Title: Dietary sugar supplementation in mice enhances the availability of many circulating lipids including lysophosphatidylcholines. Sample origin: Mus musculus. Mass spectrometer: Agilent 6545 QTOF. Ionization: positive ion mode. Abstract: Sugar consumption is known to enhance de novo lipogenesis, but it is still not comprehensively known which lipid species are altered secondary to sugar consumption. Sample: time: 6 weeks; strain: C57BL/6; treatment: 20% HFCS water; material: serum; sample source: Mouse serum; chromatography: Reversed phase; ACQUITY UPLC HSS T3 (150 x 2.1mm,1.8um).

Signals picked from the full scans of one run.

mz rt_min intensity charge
748.8 11.51 4.2e2 -
224.9 11.51 3.9e2 -
836.8 11.52 4.3e2 -
286.9 11.52 3.8e2 -
638.8 11.53 8.6e2 -
540.5 11.54 6.4e2 1
456.4 11.54 5.7e2 -
439.3 11.54 4.1e2 -
526.4 11.55 1.9e3 -
461.4 11.56 2.1e3 1
461.9 11.56 1.2e3 -
452.9 11.57 8.8e2 -
459.4 11.57 6.8e2 -
593.9 11.57 3.8e2 -
682.8 11.58 4.0e2 -
458.4 11.61 1.7e3 -
792.8 11.62 5.5e2 -
391.3 11.62 1.8e3 1
492.4 11.62 8.3e2 1
429.2 11.62 5.6e2 -
682.8 11.65 4.5e2 -
572.4 11.65 3.9e2 -
968.8 11.67 3.8e2 -
434.8 11.68 4.5e2 -
439.4 11.70 5.8e2 -
505.4 11.70 4.2e2 -
412.9 11.70 3.7e2 -
637.5 11.70 3.6e2 -
324.3 11.73 8.3e2 -
892.5 11.73 4.1e2 -
440.4 11.74 3.6e2 -
748.8 11.75 3.7e2 -
259.2 11.82 5.6e2 -
472.4 11.83 9.1e2 1
388.3 11.83 6.1e2 -
354.3 11.83 5.4e2 -
544.5 11.83 4.7e2 -
904.7 11.83 3.7e2 -
458.4 11.84 2.6e3 1
409.3 11.84 8.5e2 -
336.3 11.87 1.5e3 -
484.4 11.89 4.1e2 -
660.5 11.93 4.1e2 -
304.3 11.95 7.5e2 -
848.5 11.96 4.2e2 -
792.8 11.97 4.9e2 -
760.5 11.97 4.2e2 -
858.7 11.97 3.9e2 -
723.6 12.00 7.8e2 1
596.4 12.05 3.5e2 -
456.8 12.08 4.3e2 -
582.4 12.10 5.5e2 -
615.5 12.10 3.6e2 -
474.4 12.11 6.5e2 -
528.4 12.16 3.9e2 -
458.4 12.17 9.6e2 -
1094.7 12.17 6.3e2 -
1094.6 12.17 4.1e2 -
224.9 12.20 3.9e2 -
1094.8 12.22 7.8e2 -
572.4 12.25 3.5e2 -
434.8 12.26 3.5e2 -
760.5 12.26 4.1e2 -
528.4 12.30 3.6e2 -
417.2 12.30 2.5e3 1
473.2 12.30 6.7e2 -
682.8 12.30 3.5e2 -
711.4 12.32 1.3e3 -
1095.0 12.32 8.0e2 -
565.2 12.35 5.9e2 -
680.4 12.35 6.9e2 -
841.2 12.35 4.1e2 -
750.5 12.36 8.3e2 1
1258.6 12.36 7.9e2 1
679.4 12.36 7.8e2 -
902.6 12.36 6.7e2 1
1279.6 12.37 3.9e2 1
660.8 12.44 5.1e2 -
286.9 12.48 3.5e2 -
836.8 12.54 3.7e2 -
528.4 12.55 3.6e2 -
224.9 12.57 4.1e2 -
716.4 12.61 4.0e2 -
385.2 12.64 1.4e3 1
712.5 12.64 7.6e2 1
684.6 12.64 3.7e2 -
280.3 12.65 1.2e3 1
848.5 12.65 4.2e2 -
880.7 12.65 4.1e2 -
356.4 12.66 5.5e2 -
473.3 12.66 4.2e2 -
491.5 12.66 3.8e2 -
616.8 12.67 1.0e3 -
642.4 12.67 8.6e2 1
1095.1 12.67 7.3e2 -
660.7 12.67 6.1e2 -
669.4 12.67 5.4e2 -
336.3 12.67 5.1e2 -
430.4 12.67 3.9e2 -
1034.7 12.67 3.5e2 -
435.3 12.68 1.3e3 -
615.6 12.68 7.2e2 -
421.3 12.68 6.2e2 -
748.8 12.68 4.0e2 -
645.6 12.69 2.1e3 1
623.6 12.69 1.2e3 1
1094.9 12.69 7.1e2 -
457.3 12.69 6.6e2 -
350.3 12.69 5.4e2 -
816.6 12.69 4.4e2 -
196.9 12.69 3.8e2 -
284.3 12.69 1.3e3 -
638.8 12.69 7.4e2 -
236.9 12.69 7.3e2 -
593.6 12.69 6.9e2 -
434.8 12.69 6.0e2 -
278.2 12.69 4.3e2 -
456.8 12.69 4.3e2 -
256.3 12.70 1.9e3 1
307.3 12.70 9.2e2 -
374.9 12.70 8.1e2 -
814.8 12.70 6.8e2 -
276.3 12.70 6.3e2 -
946.8 12.70 4.0e2 -
990.7 12.70 3.7e2 -
572.9 12.71 1.2e3 -
408.3 12.71 9.3e2 1
302.2 12.71 9.2e2 -
214.9 12.71 6.6e2 -
1095.3 12.71 6.6e2 -
610.8 12.71 4.4e2 -
616.8 12.72 1.0e3 -
329.2 12.72 8.6e2 -
836.8 12.72 5.3e2 -
436.4 12.72 4.2e2 -
632.8 12.72 3.9e2 -
440.9 12.73 1.6e3 -
594.8 12.73 1.4e3 -
202.9 12.73 1.2e3 -
671.6 12.73 1.1e3 1
792.8 12.73 7.8e2 -
412.9 12.73 6.5e2 -
748.8 12.73 5.3e2 -
550.9 12.73 4.7e2 -
266.2 12.73 4.7e2 -
391.3 12.73 4.0e2 -
968.8 12.74 4.1e2 -
641.6 12.74 5.3e2 -
649.7 12.75 2.2e3 1
376.3 12.75 2.0e3 1
383.4 12.77 1.0e3 -
617.6 12.78 4.4e2 -
422.3 12.78 4.0e2 -
552.5 12.79 2.0e3 -
269.3 12.79 8.2e2 -
224.9 12.80 4.2e2 -
153.1 12.81 8.5e2 -
167.1 12.81 7.7e2 -
323.3 12.81 5.7e2 -
163.1 12.82 9.2e2 -
151.1 12.82 4.2e2 -
251.2 12.82 4.2e2 -
247.2 12.82 3.6e2 -
242.9 12.83 2.1e3 -
209.2 12.83 6.4e2 -
195.2 12.83 6.3e2 -
223.2 12.83 6.2e2 -
237.2 12.83 6.0e2 -
992.7 12.83 4.9e2 1
191.2 12.83 4.8e2 -
205.2 12.83 3.9e2 -
265.3 12.84 5.7e2 -
296.3 12.84 3.8e2 -
514.3 12.84 7.4e2 -
660.8 12.84 5.9e2 -
177.2 12.85 7.1e2 -
181.2 12.85 7.1e2 -
297.3 12.86 6.0e2 -
660.5 12.87 3.9e2 -
572.4 12.88 4.0e2 -
593.6 12.88 4.0e2 -
286.9 12.91 4.5e2 -
411.4 12.94 4.0e2 -
451.4 12.96 4.1e2 -
508.5 13.03 1.6e3 1
513.4 13.05 7.2e2 -
616.5 13.05 4.2e2 -
702.2 13.08 9.7e2 1
704.2 13.08 5.6e2 -
304.3 13.08 5.5e2 -
729.2 13.08 4.6e2 -
814.8 13.09 3.7e2 -
456.8 13.13 4.0e2 -
484.4 13.13 3.8e2 -
796.6 13.16 5.0e2 -
224.9 13.16 4.8e2 -
792.8 13.17 3.9e2 -
698.7 13.20 1.5e3 -
184.2 13.20 1.0e3 -
619.6 13.21 1.9e3 1
